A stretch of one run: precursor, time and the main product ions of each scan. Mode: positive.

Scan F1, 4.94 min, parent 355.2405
Strong [above 33% of base peak]	133.097,131.094,85.026,243.214,339.247,188.111,241.156,107.085,81.073,322.716,334.252,201.165,301.210,147.116

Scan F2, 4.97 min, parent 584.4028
Strong [above 33% of base peak]	131.069,297.124,203.129
Medium [8-33%]	298.125,299.142,210.117,110.070,239.116,204.127,237.096
Weak [below 8%]	567.368,156.074,269.124,132.074

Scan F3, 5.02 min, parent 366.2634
Strong [above 33% of base peak]	366.267
Medium [8-33%]	85.026,317.183
Weak [below 8%]	187.148,213.123,255.201,307.161,107.092,117.068,125.061,201.143,145.099,116.069,335.186

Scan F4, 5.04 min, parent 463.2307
Strong [above 33% of base peak]	287.200,147.116,205.121,463.234,191.106,217.124,288.203,141.016
Medium [8-33%]	206.125,205.159,245.153,187.149,385.215,148.118

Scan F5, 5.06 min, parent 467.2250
Strong [above 33% of base peak]	467.227
Medium [8-33%]	407.205,347.185,147.115,465.256,133.090
Weak [below 8%]	122.071,147.079,409.167,121.103,160.123,447.180,235.083,177.120

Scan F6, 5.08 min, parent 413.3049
Strong [above 33% of base peak]	413.308
Medium [8-33%]	411.290,319.239,212.081,395.279,256.155,213.172,370.178,168.082,339.145,100.083,257.154,397.332,227.105

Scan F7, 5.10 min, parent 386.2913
Strong [above 33% of base peak]	386.294
Medium [8-33%]	147.112,145.101,318.212,168.099,253.106,328.240,122.075,267.199,86.063,187.152
Weak [below 8%]	85.027,167.108,289.025

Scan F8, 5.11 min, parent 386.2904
Strong [above 33% of base peak]	386.294
Medium [8-33%]	109.101,343.130,95.084,165.160,78.085,183.172,165.095,241.183,293.141,81.066
Weak [below 8%]	107.045,85.028,121.063

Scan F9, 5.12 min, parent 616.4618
Strong [above 33% of base peak]	616.465,599.442,117.089
Medium [8-33%]	175.132,383.332,233.175,600.437,321.149,540.003,577.376,393.970,349.961,227.926,248.919

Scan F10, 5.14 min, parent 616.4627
Strong [above 33% of base peak]	616.465,599.439,117.090
Medium [8-33%]	175.130,233.175,245.935,269.940,243.943,600.442,212.920,247.933,227.933,540.011,246.919

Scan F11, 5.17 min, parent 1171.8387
Strong [above 33% of base peak]	391.285,373.274,781.563,355.263,782.565
Medium [8-33%]	337.253,392.290,374.277,356.266,783.567
Weak [below 8%]	338.256,319.241,247.168,393.291

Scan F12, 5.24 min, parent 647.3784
Strong [above 33% of base peak]	453.337,647.381,454.341
Weak [below 8%]	370.241,286.227,465.304,100.076,121.107,571.269,335.164,221.143,620.660,123.117,338.848

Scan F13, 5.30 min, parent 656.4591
Strong [above 33% of base peak]	131.069,203.129
Medium [8-33%]	357.142,639.438,204.132,640.421,656.464,343.130,132.079
Weak [below 8%]	91.052,358.145,89.026,653.288,654.426

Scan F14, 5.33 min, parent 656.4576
Strong [above 33% of base peak]	131.070,203.126
Medium [8-33%]	639.433,656.458
Weak [below 8%]	275.183,347.241,204.129,343.131,640.453,132.074,358.151,654.279,330.219,357.148

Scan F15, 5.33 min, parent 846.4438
Strong [above 33% of base peak]	415.212,119.085,135.081
Medium [8-33%]	432.242,416.213,281.142,437.190,433.237
Weak [below 8%]	417.065,334.214,396.283,129.051,751.758,436.309

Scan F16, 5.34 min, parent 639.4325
Strong [above 33% of base peak]	131.069
Medium [8-33%]	203.126,330.203,165.092,77.024,132.071
Weak [below 8%]	149.098,221.152,166.095,275.190,250.168,443.344,162.033,165.052

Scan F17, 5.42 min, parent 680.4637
Strong [above 33% of base peak]	680.464
Medium [8-33%]	335.172,677.423
Weak [below 8%]	89.056,357.148,90.060,402.194,621.424,343.184,678.362,464.213,347.308,348.189,487.369

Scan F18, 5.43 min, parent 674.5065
Strong [above 33% of base peak]	674.512
Medium [8-33%]	175.133,117.091,499.341,233.175,89.057,99.077,658.476,165.091,657.482,671.397,359.145,357.150,672.464

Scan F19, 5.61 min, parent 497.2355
Strong [above 33% of base peak]	497.237,495.255
Medium [8-33%]	175.147,437.208,377.199
Weak [below 8%]	495.207,315.189,375.214,417.228,135.114,176.148,147.112,119.084,201.161

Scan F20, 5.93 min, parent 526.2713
Strong [above 33% of base peak]	526.273,465.244,405.226,345.206
Medium [8-33%]	523.289,147.117,203.178,524.293,466.253,346.207,119.083,81.068,406.231,133.103

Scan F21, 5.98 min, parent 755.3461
Strong [above 33% of base peak]	753.497,755.348
Medium [8-33%]	695.328,253.195,635.301,753.353
Weak [below 8%]	636.303,696.336,575.277,455.243,515.255,313.219,131.086,751.397

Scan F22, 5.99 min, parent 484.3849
Strong [above 33% of base peak]	467.359,133.085,327.200,484.385,89.058
Medium [8-33%]	468.359,177.109,328.205
Weak [below 8%]	221.143,178.113,283.181,141.164,239.142,134.088

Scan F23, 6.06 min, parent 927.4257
Strong [above 33% of base peak]	927.424,925.429
Medium [8-33%]	826.555,685.353,867.408,868.415,805.403,302.307
Weak [below 8%]	500.373,507.280,865.434,866.445,687.337,745.375

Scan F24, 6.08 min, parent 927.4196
Strong [above 33% of base peak]	927.427,925.444
Medium [8-33%]	867.396,826.565,171.113,302.300,625.332,805.390,865.418,807.390,505.290,685.345,747.363,866.417

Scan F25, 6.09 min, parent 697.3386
Strong [above 33% of base peak]	697.347,695.364,637.320
Medium [8-33%]	635.342,577.300,638.318,455.280,575.320,636.339,133.086,397.241,271.284,515.310
Weak [below 8%]	457.247

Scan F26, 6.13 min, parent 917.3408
Strong [above 33% of base peak]	577.135
Medium [8-33%]	578.138,149.023,193.050,385.089
Weak [below 8%]	579.133,299.137,533.110,825.554,341.064,133.086,257.243,580.132,605.319

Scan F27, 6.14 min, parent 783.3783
Strong [above 33% of base peak]	783.379,781.400
Medium [8-33%]	723.359,89.057,721.375,543.295
Weak [below 8%]	291.233,145.099,423.259,724.372,663.332,725.360,772.975,603.304

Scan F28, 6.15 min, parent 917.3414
Strong [above 33% of base peak]	577.132
Medium [8-33%]	578.137,149.021,193.049
Weak [below 8%]	579.130,133.085,533.116,194.054,288.290,385.092,195.121,323.233,187.153,425.257

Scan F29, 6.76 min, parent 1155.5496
Strong [above 33% of base peak]	1155.554,1153.576
Medium [8-33%]	1095.548,975.503,1035.501,795.428,856.447,855.449,976.503,1096.540
Weak [below 8%]	913.484,916.487,1097.543,915.484

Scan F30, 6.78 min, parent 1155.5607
Strong [above 33% of base peak]	1155.559
Medium [8-33%]	1153.574,1095.541,1036.522
Weak [below 8%]	1035.516,975.488,1096.557,1037.550,675.399,977.518,1033.540,855.451,915.495,916.469

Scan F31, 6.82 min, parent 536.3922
Strong [above 33% of base peak]	89.059,527.872,133.087,177.112,439.256,166.089,530.352
Medium [8-33%]	439.756,144.077,254.139,271.263,333.194,530.854,533.392

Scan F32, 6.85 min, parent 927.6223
Strong [above 33% of base peak]	927.625
Medium [8-33%]	925.480,923.670
Weak [below 8%]	923.501,924.666,865.453,177.111,625.366,685.393,924.514,745.413,133.084,565.349,866.463

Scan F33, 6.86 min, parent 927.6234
Strong [above 33% of base peak]	927.624
Medium [8-33%]	925.478,923.676
Weak [below 8%]	865.460,924.677,133.085,685.397,924.494,866.460,625.374,923.498,805.433,745.414,89.058

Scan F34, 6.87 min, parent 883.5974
Strong [above 33% of base peak]	883.598
Weak [below 8%]	879.645,880.652,133.085,89.059,177.109,881.660,881.449,880.471,862.634,134.087,879.571

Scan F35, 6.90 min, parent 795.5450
Strong [above 33% of base peak]	795.545
Weak [below 8%]	791.592,792.593,89.059,133.085,793.599,177.109

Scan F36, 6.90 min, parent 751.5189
Strong [above 33% of base peak]	751.519
Weak [below 8%]	748.571,747.566,133.085,693.383,513.319,694.386,749.576,671.405

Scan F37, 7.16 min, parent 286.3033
Strong [above 33% of base peak]	268.299
Medium [8-33%]	269.304,241.803,81.034,223.821,266.287,255.226,268.779

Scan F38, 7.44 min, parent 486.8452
Strong [above 33% of base peak]	89.058,478.333,133.086,373.215,188.104
Medium [8-33%]	166.087,232.127,478.831,210.118,199.125,486.845,362.222,373.719,144.078

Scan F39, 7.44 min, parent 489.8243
Strong [above 33% of base peak]	489.826
Medium [8-33%]	89.058,373.215,166.090,210.115,487.314
Weak [below 8%]	133.084,177.112,373.722,188.103,144.077,221.137,155.097,141.165

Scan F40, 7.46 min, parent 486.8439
Strong [above 33% of base peak]	133.085,373.213,89.058,177.110,486.850,166.090,478.334,478.839,144.075,151.077,225.114,85.100,485.339
Medium [8-33%]	188.100

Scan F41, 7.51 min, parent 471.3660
Strong [above 33% of base peak]	471.364
Weak [below 8%]	205.095,159.091,189.102,289.287,145.065,185.046,187.082,109.096,133.082,165.089,182.084,259.208,357.262

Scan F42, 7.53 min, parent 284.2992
Strong [above 33% of base peak]	88.073,121.096,153.061,266.292,213.159,265.223,95.090,84.079,133.101,237.187
Medium [8-33%]	265.257,123.115,265.166

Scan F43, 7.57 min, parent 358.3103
Strong [above 33% of base peak]	358.308
Medium [8-33%]	356.326,106.078
Weak [below 8%]	135.106,147.115,80.911,119.082,152.153,356.242,102.088,177.170,95.088,176.124,325.249

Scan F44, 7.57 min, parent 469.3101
Strong [above 33% of base peak]	469.315,467.380
Medium [8-33%]	161.132,466.531,130.048,215.150,239.148,289.284,467.260,451.395,129.060,135.078,466.414,265.132

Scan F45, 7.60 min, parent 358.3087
Strong [above 33% of base peak]	358.311
Medium [8-33%]	85.108,90.054,168.038,88.075,107.083,267.275,95.083,356.405
Weak [below 8%]	123.118,268.267,213.165,315.293,83.087

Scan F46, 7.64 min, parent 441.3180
Strong [above 33% of base peak]	441.318
Weak [below 8%]	109.102,80.055,140.108,131.068,321.270,367.293,303.217,95.084,341.201,127.113,263.261,217.050,151.070

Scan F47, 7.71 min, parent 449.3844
Strong [above 33% of base peak]	449.385,239.147,133.085,89.058
Medium [8-33%]	177.112,240.149,85.100,405.359,299.292
Weak [below 8%]	283.254,433.347,195.124,99.123,83.082

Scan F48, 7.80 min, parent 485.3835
Strong [above 33% of base peak]	485.380
Medium [8-33%]	121.101,483.399
Weak [below 8%]	233.227,81.030,127.110,275.277,109.052,147.113,464.154,207.212,305.244,359.251,84.080

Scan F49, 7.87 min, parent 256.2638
Strong [above 33% of base peak]	256.264
Weak [below 8%]	83.086,188.939,84.079,240.233,102.086,239.147,200.953,85.093,128.142,174.115,254.723,125.127,213.097

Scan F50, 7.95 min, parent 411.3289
Strong [above 33% of base peak]	411.328
Medium [8-33%]	395.327,363.308,409.325,157.100,375.322,354.410,394.402,229.166,393.314,121.105,152.112,189.087,137.132

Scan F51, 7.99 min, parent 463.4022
Strong [above 33% of base peak]	405.301,463.401,98.984,239.146,133.088
Medium [8-33%]	89.061,95.084,311.298,85.100,313.312,333.192,195.123,335.261,221.132

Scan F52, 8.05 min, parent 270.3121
Strong [above 33% of base peak]	270.316
Weak [below 8%]	85.092,98.109,160.084,113.126

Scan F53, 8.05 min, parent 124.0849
Strong [above 33% of base peak]	124.085
Weak [below 8%]	83.060

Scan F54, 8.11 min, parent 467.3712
Strong [above 33% of base peak]	467.368,465.328
Medium [8-33%]	289.294,345.318,263.275,291.211,239.137,409.984,267.143,199.185,289.260,276.012
Weak [below 8%]	95.084,261.261

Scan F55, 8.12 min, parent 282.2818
Strong [above 33% of base peak]	282.278
Medium [8-33%]	81.070,144.136,97.101
Weak [below 8%]	111.115,83.085,95.085,112.999,109.102,186.869,135.115,195.076,236.236,166.160

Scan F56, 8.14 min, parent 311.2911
Strong [above 33% of base peak]	311.294
Medium [8-33%]	270.279,309.323,279.930,263.027,121.097
Weak [below 8%]	142.118,267.798,131.085,165.176,133.084,95.054,279.006

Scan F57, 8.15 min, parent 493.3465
Strong [above 33% of base peak]	493.352
Medium [8-33%]	373.314,433.333,239.150,98.984,173.027,163.068,316.308
Weak [below 8%]	80.973,121.103,473.415,419.378,311.292,418.274

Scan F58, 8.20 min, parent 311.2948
Strong [above 33% of base peak]	311.295
Weak [below 8%]	95.083,270.280,309.278,309.310,282.900,157.139,85.098,96.089,99.115,213.160,83.084,272.184,197.134

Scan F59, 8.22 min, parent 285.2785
Strong [above 33% of base peak]	285.281
Medium [8-33%]	85.101,89.057,187.170
Weak [below 8%]	103.074,95.081,86.096,101.055,109.100,159.142,228.195,265.255,118.093,121.099

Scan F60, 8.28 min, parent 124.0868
Strong [above 33% of base peak]	124.086
Weak [below 8%]	90.570

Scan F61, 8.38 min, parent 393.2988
Strong [above 33% of base peak]	393.298
Medium [8-33%]	149.023,391.302
Weak [below 8%]	113.131,150.029,148.999,331.856,286.688,217.193,109.099,376.376,341.310,173.136,293.250

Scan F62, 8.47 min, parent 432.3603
Strong [above 33% of base peak]	98.984,191.107,432.356
Medium [8-33%]	164.083,151.075,192.111,430.336,80.973,167.067,165.092,228.999,189.091
Weak [below 8%]	403.317,213.013

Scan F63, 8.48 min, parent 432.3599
Strong [above 33% of base peak]	98.983,191.106,432.357
Medium [8-33%]	164.085,152.082,165.088,109.102,137.057
Weak [below 8%]	415.353,192.117,163.074,135.079,430.309,166.093

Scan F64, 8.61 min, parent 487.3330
Strong [above 33% of base peak]	487.338,375.210,431.272,319.144,166.085
Medium [8-33%]	263.084,264.085,165.086,432.295,376.209,320.145,123.119,120.081,485.376

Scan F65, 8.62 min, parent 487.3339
Strong [above 33% of base peak]	375.204,487.337,263.083,376.211,431.267
Medium [8-33%]	319.143,320.152,432.271,485.351,133.082,169.044,432.296,166.084,198.170

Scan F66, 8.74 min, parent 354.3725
Strong [above 33% of base peak]	354.377
Medium [8-33%]	352.358,111.119,275.277,159.086,273.193,81.071
Weak [below 8%]	331.319,80.949,177.160,284.290,352.302,299.267,337.258

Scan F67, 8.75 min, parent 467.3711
Strong [above 33% of base peak]	467.373
Weak [below 8%]	452.447,294.318,98.985,159.114,353.247,155.889,301.062,147.084,422.391,195.123,93.064,271.251,267.130

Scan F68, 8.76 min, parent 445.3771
Strong [above 33% of base peak]	339.325,443.331
Medium [8-33%]	165.092,399.365,340.330,201.128,427.358,178.096,232.139,175.118,179.074,203.102,98.981,417.379

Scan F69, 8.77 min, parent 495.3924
Strong [above 33% of base peak]	98.983
Medium [8-33%]	435.361,267.171
Weak [below 8%]	436.365,116.993,457.342,493.554,493.227,205.197,268.166,492.379,202.162,378.384,253.253

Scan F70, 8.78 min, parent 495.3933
Strong [above 33% of base peak]	98.983
Medium [8-33%]	435.362,267.173
Weak [below 8%]	457.343,268.172,436.362,116.992,493.394,109.101,99.990,285.178,289.152,481.389,437.379

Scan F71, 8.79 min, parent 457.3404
Strong [above 33% of base peak]	457.343
Weak [below 8%]	169.105,118.096,209.124,82.073,167.047,149.129,300.240,391.303,144.098,176.154,78.053,455.336,205.100

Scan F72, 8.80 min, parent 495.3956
Strong [above 33% of base peak]	98.983
Medium [8-33%]	267.171,435.362
Weak [below 8%]	436.361,268.176,116.993,457.336,493.360,123.112,269.177,437.370,113.132,133.086,109.106

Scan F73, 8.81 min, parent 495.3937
Strong [above 33% of base peak]	98.983
Medium [8-33%]	435.360,267.170
Weak [below 8%]	436.364,116.992,457.338,268.179,407.273,289.156,283.175

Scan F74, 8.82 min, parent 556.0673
Strong [above 33% of base peak]	124.086
Medium [8-33%]	117.091,175.134,165.090,125.084
Weak [below 8%]	186.124,122.068,215.145,435.372,291.226,98.983,135.117,151.146,554.432

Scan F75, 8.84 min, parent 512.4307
Strong [above 33% of base peak]	298.238,98.983,509.543
Medium [8-33%]	435.355,316.245,223.201,436.362,267.177,509.381,85.103,142.023,510.391,175.141,75.100

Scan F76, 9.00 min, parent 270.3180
Strong [above 33% of base peak]	270.316
Weak [below 8%]	111.116,85.100,254.232,177.054,250.923

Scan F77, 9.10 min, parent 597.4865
Strong [above 33% of base peak]	165.091
Medium [8-33%]	166.096,280.215,252.230,281.229,355.264,594.458,311.311,117.089,185.164,175.136,594.609,294.244
Weak [below 8%]	371.228

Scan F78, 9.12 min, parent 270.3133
Strong [above 33% of base peak]	270.314
Weak [below 8%]	222.231,146.059,191.089,211.128,155.037,252.974,99.115,95.089,116.023,115.077

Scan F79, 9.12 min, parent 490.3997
Strong [above 33% of base peak]	490.400
Medium [8-33%]	150.067,151.076,225.111,98.984,224.104,416.357,487.321
Weak [below 8%]	488.375,223.097,191.108,265.140,164.085,122.073

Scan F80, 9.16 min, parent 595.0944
Strong [above 33% of base peak]	165.091,175.132,310.312,117.093,186.122
Medium [8-33%]	233.174,262.191,327.327,282.280,355.250,445.298,221.161,291.224,536.396

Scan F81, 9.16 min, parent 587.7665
Strong [above 33% of base peak]	117.089,233.175,175.131
Medium [8-33%]	585.483,570.436,165.092,305.242,150.109,584.420,115.075,176.132,101.097,108.085,204.154

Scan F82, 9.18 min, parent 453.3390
Strong [above 33% of base peak]	98.983,187.037
Medium [8-33%]	370.260,267.148,450.397,436.360,200.172,319.307,170.092,155.028,435.364,239.143,451.226,451.393

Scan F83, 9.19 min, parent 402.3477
Strong [above 33% of base peak]	402.349
Medium [8-33%]	137.059,177.090,138.067
Weak [below 8%]	136.053,178.101,163.071,400.367,150.064,191.108,150.102,400.316,333.304,400.280

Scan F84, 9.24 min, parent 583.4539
Strong [above 33% of base peak]	583.452
Medium [8-33%]	581.422,580.527
Weak [below 8%]	563.435,146.117,150.103,299.252,492.382,564.568,134.089,396.331,553.422,581.330,400.280

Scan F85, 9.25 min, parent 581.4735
Strong [above 33% of base peak]	83.085,579.538,282.275,561.485,401.423,417.248,565.429,287.208,118.093,273.048,145.137,522.393,204.111,302.208

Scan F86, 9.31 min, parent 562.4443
Strong [above 33% of base peak]	310.311,562.447,282.279,165.090
Medium [8-33%]	283.281,126.065,309.328,124.088,559.371,327.341,299.304,559.539,281.292,311.311

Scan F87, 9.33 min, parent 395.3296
Strong [above 33% of base peak]	395.329
Medium [8-33%]	393.209,307.253,393.344,121.067
Weak [below 8%]	211.150,149.129,82.072,200.195,83.084,175.134,134.103,157.098,377.238

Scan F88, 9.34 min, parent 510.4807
Strong [above 33% of base peak]	236.237,492.481,264.268
Medium [8-33%]	237.241,98.982,312.147,508.584,91.055,459.844,508.534,254.260,471.400,381.235,508.405

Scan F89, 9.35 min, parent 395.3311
Strong [above 33% of base peak]	395.330
Medium [8-33%]	393.221,271.196,186.828
Weak [below 8%]	269.225,189.164,109.061,145.102,173.135,121.099,123.115,393.363,253.152,255.205

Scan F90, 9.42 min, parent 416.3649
Strong [above 33% of base peak]	416.365,151.074
Medium [8-33%]	191.106,150.065,152.078,414.383
Weak [below 8%]	122.073,205.123,192.111,414.292,173.096,175.010,207.130,164.083

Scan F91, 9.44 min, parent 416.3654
Strong [above 33% of base peak]	416.364,151.075
Medium [8-33%]	152.080,191.108,150.067
Weak [below 8%]	177.089,205.124,414.397,122.072,165.091,192.104,85.099,125.131,135.077

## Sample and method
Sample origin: Homo sapiens
Acquired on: maXis impact HD
Material: stool (fecal swab)
Extract: 90% ethanol-water
Method: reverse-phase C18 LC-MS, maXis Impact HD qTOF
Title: American Gut Phase 1 - Metabolomics
MassIVE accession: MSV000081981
